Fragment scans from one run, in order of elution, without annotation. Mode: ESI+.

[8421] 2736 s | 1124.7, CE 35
863.5 3
864.5 3
899.5 2
948.5 1
949.6 2
994.5 5
995.5 8
1037.7 3
1038.6 5
1062.7 2
1065.5 42
1066.5 100
1067.6 5
1095.6 2
1096.6 3
1105.5 11
1106.5 24
1107.5 2

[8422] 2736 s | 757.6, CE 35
325.2 1
502.3 1
555.5 1
556.6 6
625.4 1
659.4 1
680.2 4
739.3 100

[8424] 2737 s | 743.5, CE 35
311.2 5
331.4 4
335.3 3
448.3 3
497.5 2
571.4 100
589.8 4
607.2 10
645.1 6
646.8 8
655.7 14
656.7 7
662.0 3
684.0 6
693.4 10
718.7 2
725.0 9
728.3 5

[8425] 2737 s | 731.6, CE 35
316.5 1
391.6 1
471.6 3
505.2 3
530.8 3
539.8 2
590.0 17
590.9 1
606.4 4
616.2 2
633.6 4
654.3 6
713.4 100

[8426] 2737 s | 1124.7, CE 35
820.3 1
863.4 2
864.4 4
899.5 2
949.5 2
994.7 2
995.6 7
1037.8 1
1038.6 5
1062.4 3
1065.5 14
1066.6 100
1067.6 8
1096.6 3
1105.8 4
1106.6 23
1107.6 2

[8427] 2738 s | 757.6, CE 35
399.2 2
488.0 1
556.5 5
571.2 1
613.4 1
659.4 2
680.1 7
728.9 1
739.3 100
740.0 2

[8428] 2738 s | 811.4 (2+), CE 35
666.1 42
679.7 55
680.5 70
722.6 28
727.6 9
736.3 100
736.9 86
787.7 14
788.4 16
793.1 15
994.3 9
1065.3 15
1066.4 9
1164.5 32
1165.5 22
1166.4 7
1221.4 18
1222.4 15

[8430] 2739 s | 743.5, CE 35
243.1 4
311.4 5
315.1 2
335.3 6
497.4 4
571.3 100
589.3 3
607.2 13
646.6 6
655.8 13
656.6 7
672.4 3
679.7 3
693.3 6
694.0 4
707.2 3
725.3 8
728.5 4

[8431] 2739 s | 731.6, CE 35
397.2 2
409.0 1
507.6 1
548.3 2
590.5 5
606.6 2
621.8 1
654.3 4
713.5 100
717.0 2

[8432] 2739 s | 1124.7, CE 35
863.4 2
864.4 3
899.5 2
912.6 1
949.6 2
967.6 1
994.4 2
995.5 9
1037.6 1
1038.5 6
1062.6 1
1065.5 18
1066.6 100
1067.6 10
1096.5 4
1105.9 7
1106.6 21
1107.6 2

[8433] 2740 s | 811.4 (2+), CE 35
666.1 30
679.8 36
680.4 72
722.7 26
727.7 9
736.3 61
737.0 100
787.8 10
788.5 16
793.2 8
793.9 9
1065.3 10
1066.4 7
1164.5 25
1165.4 21
1166.5 7
1221.6 10
1222.6 13

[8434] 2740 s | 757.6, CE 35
347.3 1
556.5 11
659.7 1
680.2 5
689.0 1
739.3 100

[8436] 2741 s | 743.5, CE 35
311.4 11
315.3 5
317.3 9
335.4 7
449.3 2
465.2 2
553.4 4
571.5 100
606.3 2
607.4 19
608.3 4
646.8 2
655.6 14
666.5 3
684.2 23
693.4 14
725.2 15
727.8 5

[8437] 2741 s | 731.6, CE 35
282.1 1
363.1 2
418.3 1
453.2 2
529.6 2
548.5 3
559.3 1
589.6 7
590.3 5
592.2 2
606.6 3
653.7 2
654.6 8
656.2 2
695.4 1
713.3 100

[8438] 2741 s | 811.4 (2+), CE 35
666.1 24
680.1 75
680.9 19
722.6 17
723.4 5
727.6 6
736.6 100
737.4 24
787.8 6
788.5 14
793.0 11
1065.3 10
1066.3 8
1164.5 19
1165.5 21
1166.6 6
1221.5 9
1222.5 9

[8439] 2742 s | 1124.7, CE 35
768.5 1
863.5 2
864.5 4
899.6 2
949.6 2
967.6 1
994.7 3
995.6 9
1037.7 1
1038.6 6
1062.6 2
1065.7 33
1066.6 100
1067.6 7
1096.6 3
1105.6 6
1106.6 27
1107.6 2

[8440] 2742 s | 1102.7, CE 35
339.0 8
485.4 19
486.3 19
504.1 8
607.2 7
608.3 11
647.3 24
648.3 19
665.2 100
666.3 75
891.6 6
892.4 6
893.3 8
971.4 8
1043.4 6
1044.4 25
1083.7 17
1084.5 26

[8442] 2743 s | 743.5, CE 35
311.3 3
315.3 5
317.0 3
335.4 3
447.4 2
571.4 100
607.2 14
608.2 3
646.3 8
647.4 2
655.7 4
657.2 2
679.8 4
693.6 12
694.4 3
716.7 2
725.0 5
727.9 6

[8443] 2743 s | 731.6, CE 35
358.2 1
465.3 1
529.9 2
589.5 8
590.4 12
602.2 3
606.6 1
608.1 1
633.7 1
646.7 2
654.4 5
656.4 1
713.3 100

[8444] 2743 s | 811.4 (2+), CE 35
665.8 23
666.5 16
679.7 52
680.4 66
722.6 27
728.3 10
736.2 83
737.0 100
788.0 22
793.5 12
994.4 8
1065.3 14
1066.4 9
1164.4 32
1165.4 22
1166.4 7
1221.5 15
1222.5 12

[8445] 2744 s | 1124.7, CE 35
863.4 3
864.5 3
898.5 2
899.5 2
948.5 2
949.5 2
994.5 8
995.5 7
1037.5 4
1038.6 7
1062.6 2
1065.6 65
1066.6 100
1067.5 6
1095.6 2
1096.6 4
1105.6 16
1106.6 25

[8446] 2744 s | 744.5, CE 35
316.5 7
317.2 7
327.9 8
335.4 7
336.4 6
514.6 5
559.2 6
565.9 18
571.3 24
572.3 100
574.3 6
603.6 20
608.3 6
609.7 7
680.5 8
694.5 13
726.4 24
728.7 6

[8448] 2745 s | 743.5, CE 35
311.5 3
315.4 5
335.0 5
417.5 4
511.4 7
571.4 100
602.7 3
607.3 13
609.0 4
646.7 6
655.8 5
666.3 5
678.3 4
684.6 4
686.0 3
694.3 4
725.1 17
731.5 3

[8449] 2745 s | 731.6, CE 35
393.3 2
398.3 1
407.5 2
530.4 4
548.3 2
569.7 2
589.9 3
590.5 14
606.4 1
622.3 2
632.6 1
644.3 2
654.3 16
656.2 1
703.5 1
713.3 100

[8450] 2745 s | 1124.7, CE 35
863.4 1
864.4 3
899.5 2
949.7 2
967.6 1
994.6 2
995.5 8
1037.7 2
1038.5 5
1062.6 2
1065.7 29
1066.6 100
1067.6 8
1096.6 3
1105.8 5
1106.6 25
1107.7 2

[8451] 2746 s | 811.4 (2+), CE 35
665.7 12
666.6 16
680.1 69
681.0 10
722.6 15
723.4 5
727.6 6
736.5 100
737.5 18
788.1 13
788.9 5
793.5 8
1065.4 8
1066.4 6
1164.4 18
1165.4 17
1221.5 9
1222.5 7

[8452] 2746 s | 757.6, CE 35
349.3 1
495.6 1
556.3 6
613.5 1
659.6 2
680.1 2
739.3 100

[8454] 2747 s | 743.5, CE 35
228.9 2
311.3 9
315.1 2
317.3 10
335.3 7
497.8 2
571.3 100
607.3 11
608.3 4
609.3 4
640.7 2
650.2 4
655.8 10
656.6 2
684.4 3
693.3 5
693.9 4
725.1 9

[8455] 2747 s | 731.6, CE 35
309.1 2
315.5 3
397.4 2
423.3 3
448.9 2
529.9 3
530.7 4
548.7 2
589.7 6
590.6 8
592.7 2
606.6 2
609.2 2
633.2 3
654.4 11
689.6 3
712.3 2
713.4 100

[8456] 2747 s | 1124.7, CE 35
863.5 4
864.5 3
898.5 2
899.5 2
948.5 2
949.5 2
994.5 9
995.5 9
1037.6 5
1038.6 6
1062.5 2
1065.5 86
1066.5 100
1067.6 7
1095.5 3
1096.5 4
1105.6 18
1106.6 29

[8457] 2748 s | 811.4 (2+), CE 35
666.0 24
680.0 67
681.0 14
722.6 21
728.1 6
736.5 100
737.4 20
787.8 9
788.5 11
793.1 7
793.9 5
994.3 5
1065.3 10
1066.5 5
1164.4 20
1165.5 15
1221.4 11
1222.5 8

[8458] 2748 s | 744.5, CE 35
300.1 7
314.6 5
315.3 9
318.4 5
335.5 8
391.2 7
571.8 22
572.5 100
603.5 39
646.9 5
655.7 8
656.7 17
662.2 5
667.1 5
684.1 5
685.0 17
722.5 5
726.0 30

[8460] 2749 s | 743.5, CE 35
311.5 5
315.2 6
317.1 4
400.3 3
571.4 100
575.6 3
589.2 3
607.3 26
608.2 5
656.1 4
665.9 6
684.1 5
685.4 4
688.2 10
693.9 7
724.7 5
725.4 8
728.0 8

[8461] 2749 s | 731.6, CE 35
453.3 1
530.6 2
548.7 2
588.8 5
589.7 7
590.5 6
606.7 2
654.4 3
670.3 1
713.3 100
713.9 2

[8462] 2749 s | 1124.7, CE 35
768.5 1
863.4 2
864.5 3
882.5 1
899.5 1
949.5 2
967.6 1
994.5 2
995.6 9
1037.9 2
1038.7 6
1062.6 2
1065.6 23
1066.5 100
1067.5 8
1096.5 3
1106.5 30
1107.6 2

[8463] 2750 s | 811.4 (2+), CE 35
665.8 16
666.5 19
680.1 94
681.0 15
722.6 21
723.5 7
727.6 6
736.2 60
737.0 100
788.1 21
793.1 13
1065.3 8
1066.3 9
1164.4 22
1165.4 18
1166.3 8
1221.5 11
1222.4 13

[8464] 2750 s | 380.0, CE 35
310.0 8
311.0 27
312.0 100

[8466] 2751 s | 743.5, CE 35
243.2 3
311.3 7
335.3 4
355.8 3
413.6 4
489.4 5
571.4 100
601.4 4
607.1 12
608.5 4
641.6 3
646.6 6
650.1 3
656.0 10
680.0 4
684.3 6
693.6 21
725.1 4

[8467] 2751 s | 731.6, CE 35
295.4 1
391.4 3
480.4 1
505.4 4
548.4 1
589.4 3
590.0 7
590.8 6
654.2 14
713.4 100

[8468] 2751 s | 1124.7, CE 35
863.5 2
864.4 4
898.6 2
899.6 1
949.7 3
994.5 3
995.5 8
1037.6 3
1038.5 6
1062.7 3
1065.6 42
1066.6 100
1067.6 7
1095.7 2
1096.6 3
1105.7 11
1106.6 25
1107.6 2

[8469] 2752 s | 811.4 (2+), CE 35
666.1 32
667.0 7
679.7 30
680.4 60
722.8 26
728.0 7
736.3 41
737.0 100
788.2 18
789.0 8
793.2 13
1065.4 8
1066.4 9
1164.4 19
1165.4 26
1166.4 6
1221.5 12
1222.4 13

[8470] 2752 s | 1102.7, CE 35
339.1 9
372.3 7
485.2 25
486.2 27
487.2 7
504.3 7
607.3 6
608.3 9
647.2 26
648.3 33
665.2 96
666.2 100
892.4 11
893.3 7
971.3 9
1044.4 32
1083.7 15
1084.5 43

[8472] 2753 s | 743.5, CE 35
311.3 6
315.4 4
317.5 4
335.0 5
533.3 3
571.4 100
572.1 3
607.3 18
645.7 3
646.9 3
656.1 12
666.4 3
684.0 9
693.4 21
694.1 11
709.0 3
713.4 3
725.2 13

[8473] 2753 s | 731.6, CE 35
530.1 1
580.6 2
589.9 15
606.4 2
639.2 2
654.3 7
713.4 100

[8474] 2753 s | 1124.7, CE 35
863.4 2
864.4 3
882.5 1
899.5 2
949.5 2
994.5 4
995.6 9
1037.6 2
1038.5 6
1062.6 1
1065.6 41
1066.5 100
1067.6 7
1095.5 1
1096.6 3
1105.5 9
1106.6 26
1107.5 2

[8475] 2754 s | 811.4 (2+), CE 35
666.1 25
667.0 6
680.0 74
680.9 14
722.6 20
727.6 5
736.6 100
737.4 22
788.1 19
793.4 7
994.4 5
1065.4 9
1066.5 7
1164.5 19
1165.5 17
1166.6 4
1221.5 12
1222.5 8

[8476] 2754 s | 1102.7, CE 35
339.1 7
485.2 18
486.3 29
487.4 6
504.1 8
514.2 5
607.2 11
608.3 10
647.2 27
648.2 27
665.2 72
666.2 100
892.3 10
893.4 5
971.3 7
1044.2 29
1083.7 16
1084.6 36

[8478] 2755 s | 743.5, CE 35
311.3 13
317.3 13
335.2 5
497.4 4
558.0 5
571.4 100
607.4 19
608.3 6
609.3 5
655.9 31
656.6 4
666.4 4
679.7 11
684.2 12
693.4 9
694.2 6
706.5 5
725.0 12

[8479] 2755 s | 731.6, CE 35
371.2 1
569.4 1
589.2 6
590.3 5
598.4 1
644.3 2
654.3 7
670.3 3
687.6 2
713.4 100

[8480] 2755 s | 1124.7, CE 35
768.5 1
863.4 2
864.5 4
899.5 2
949.5 3
994.6 4
995.6 8
1037.6 2
1038.6 6
1062.6 2
1065.7 39
1066.5 100
1067.7 7
1078.6 1
1096.5 4
1105.7 8
1106.6 27
1107.6 2

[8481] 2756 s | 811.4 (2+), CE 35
666.1 24
667.0 5
680.1 72
680.9 12
722.6 17
727.7 5
736.5 100
737.4 21
787.8 6
788.4 14
793.2 9
1065.3 9
1066.5 6
1164.5 18
1165.5 16
1166.5 6
1221.4 9
1222.5 8

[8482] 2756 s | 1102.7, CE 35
339.1 10
391.3 6
485.3 23
486.3 20
607.4 10
608.4 12
647.3 32
648.3 29
665.2 81
666.3 100
835.1 7
892.4 10
893.3 10
989.5 7
1043.4 7
1044.4 28
1083.8 7
1084.6 39

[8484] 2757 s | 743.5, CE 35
225.4 3
311.2 5
317.2 3
335.4 4
497.8 3
499.4 2
571.4 100
589.4 4
607.2 8
609.4 3
641.6 5
655.8 9
680.0 2
688.0 4
693.5 20
707.6 2
712.5 3
725.2 6

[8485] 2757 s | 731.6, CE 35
505.3 1
530.7 3
548.6 2
569.6 2
589.3 4
590.1 3
633.6 2
654.3 4
713.3 100
716.4 1

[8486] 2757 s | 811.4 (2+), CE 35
666.1 33
666.9 8
680.0 100
681.0 19
722.7 34
727.6 8
736.3 75
737.0 95
787.7 15
788.3 14
793.1 11
794.0 7
1065.4 15
1066.5 8
1164.4 35
1165.5 27
1221.4 15
1222.5 14

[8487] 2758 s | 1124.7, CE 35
863.4 3
864.4 4
882.5 1
898.4 2
899.5 1
949.6 2
994.7 5
995.6 8
1037.5 3
1038.5 6
1062.7 2
1065.5 48
1066.5 100
1067.6 6
1095.6 2
1096.6 4
1105.6 14
1106.6 24

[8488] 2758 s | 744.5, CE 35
237.4 3
243.4 3
244.2 4
291.0 4
311.4 3
312.3 3
354.2 5
489.2 5
498.6 2
571.4 26
572.4 100
603.5 33
604.2 3
607.3 4
609.2 4
656.8 7
694.3 14
726.3 13

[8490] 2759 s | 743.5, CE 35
311.2 3
315.5 6
317.4 3
335.6 6
415.2 4
469.1 3
483.3 3
489.4 3
570.8 6
571.5 100
607.3 16
608.5 6
645.0 3
656.0 7
684.1 11
684.8 4
693.6 18
725.2 8

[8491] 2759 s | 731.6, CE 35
293.3 3
473.5 2
505.1 6
530.1 1
530.8 4
570.6 4
589.4 6
590.5 12
592.4 1
600.4 2
606.4 1
654.2 12
657.4 1
684.9 1
713.3 100

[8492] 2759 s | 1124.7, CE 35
863.5 3
864.5 4
899.5 2
949.5 2
994.6 8
995.6 8
1037.6 5
1038.6 6
1061.6 1
1062.7 2
1065.6 78
1066.6 100
1067.6 6
1095.6 3
1096.6 4
1105.5 17
1106.6 27
1107.7 2

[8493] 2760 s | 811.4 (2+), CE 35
666.1 33
666.9 7
679.8 59
680.5 60
722.6 26
727.6 12
736.3 84
737.0 100
788.1 24
789.0 7
793.1 12
1065.4 14
1066.4 9
1164.4 31
1165.4 24
1166.4 8
1221.5 16
1222.5 10

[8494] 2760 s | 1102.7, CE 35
339.2 6
391.2 6
485.3 22
486.3 25
487.3 6
505.2 7
607.2 8
608.1 9
647.2 21
648.2 30
665.3 74
666.3 100
892.5 10
893.4 7
971.5 7
989.5 7
1044.5 32
1084.4 45

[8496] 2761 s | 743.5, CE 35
311.3 5
317.1 9
317.7 4
335.5 12
397.4 4
447.8 4
571.4 100
602.5 4
607.1 14
608.5 5
646.4 19
655.7 9
687.3 5
693.6 31
695.2 7
707.4 4
725.2 10
728.1 10

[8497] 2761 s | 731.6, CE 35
402.3 3
471.5 2
548.3 2
573.8 2
589.5 16
590.6 5
592.3 2
654.5 4
668.8 2
713.3 100

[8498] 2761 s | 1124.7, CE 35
863.4 4
864.5 4
899.6 2
948.5 2
949.5 2
994.6 8
995.6 9
1037.6 5
1038.5 6
1061.5 2
1062.6 2
1065.6 87
1066.6 100
1067.6 4
1095.5 2
1096.6 4
1105.6 20
1106.6 26

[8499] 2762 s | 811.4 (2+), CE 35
665.7 16
666.5 23
680.0 100
680.9 19
722.3 9
723.1 15
727.6 10
736.2 65
736.8 75
737.5 21
788.1 20
994.4 9
1065.4 11
1066.4 8
1164.5 24
1165.5 19
1221.5 16
1222.5 8

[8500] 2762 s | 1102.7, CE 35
339.2 13
391.3 5
485.2 20
486.2 21
607.2 9
608.4 6
647.3 28
648.3 26
665.2 85
666.2 100
746.1 5
892.4 8
893.3 7
989.4 5
1043.5 6
1044.4 28
1083.9 14
1084.7 39

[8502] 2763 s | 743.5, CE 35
311.1 5
317.4 4
335.2 7
497.6 3
571.3 100
588.7 4
604.0 5
607.3 12
608.0 3
622.1 4
645.4 3
646.3 6
655.9 20
678.4 2
684.4 5
693.5 3
724.6 10
725.4 12

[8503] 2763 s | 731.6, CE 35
340.1 2
364.7 1
419.5 1
453.5 2
468.2 2
475.6 2
548.6 3
576.6 1
589.2 9
590.4 13
592.3 1
605.3 1
606.9 1
633.8 1
654.5 5
670.2 1
686.7 1
713.3 100

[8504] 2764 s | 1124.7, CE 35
863.6 2
864.4 3
899.5 1
949.6 3
967.5 2
994.6 2
995.6 8
1037.9 1
1038.6 5
1062.6 2
1065.7 17
1066.6 100
1067.5 8
1095.9 2
1096.6 3
1106.0 5
1106.6 21
1107.6 3

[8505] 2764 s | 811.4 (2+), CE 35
666.1 25
667.1 6
680.1 70
681.0 20
722.3 6
723.0 15
727.7 6
736.6 100
737.4 25
787.7 6
788.5 12
793.3 9
1065.4 8
1066.4 8
1164.5 14
1165.4 16
1221.5 8
1222.4 13

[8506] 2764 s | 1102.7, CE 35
339.1 8
485.3 24
486.2 29
487.2 10
504.2 7
514.2 8
536.2 7
607.2 12
608.2 9
647.2 29
648.3 34
665.2 99
666.3 100
892.3 9
893.3 7
1044.2 29
1083.4 10
1084.5 38

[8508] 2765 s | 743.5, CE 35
261.4 2
311.2 10
335.3 7
364.4 3
571.4 100
607.1 14
609.5 3
641.4 4
645.8 3
647.3 3
650.2 3
655.7 8
656.7 3
680.2 10
693.3 5
694.1 6
724.7 5
725.3 13

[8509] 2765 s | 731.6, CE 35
299.4 1
391.5 2
398.1 1
569.2 2
589.6 9
590.5 10
592.5 2
606.5 6
654.3 7
713.4 100

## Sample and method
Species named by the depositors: Spinacia oleracea
Mass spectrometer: LTQ-FT (Thermo Fisher Scientific)
Sample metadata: organism: Spinacia oleracea; tissue: leaf; treatment: no film; cultivar: Nihon
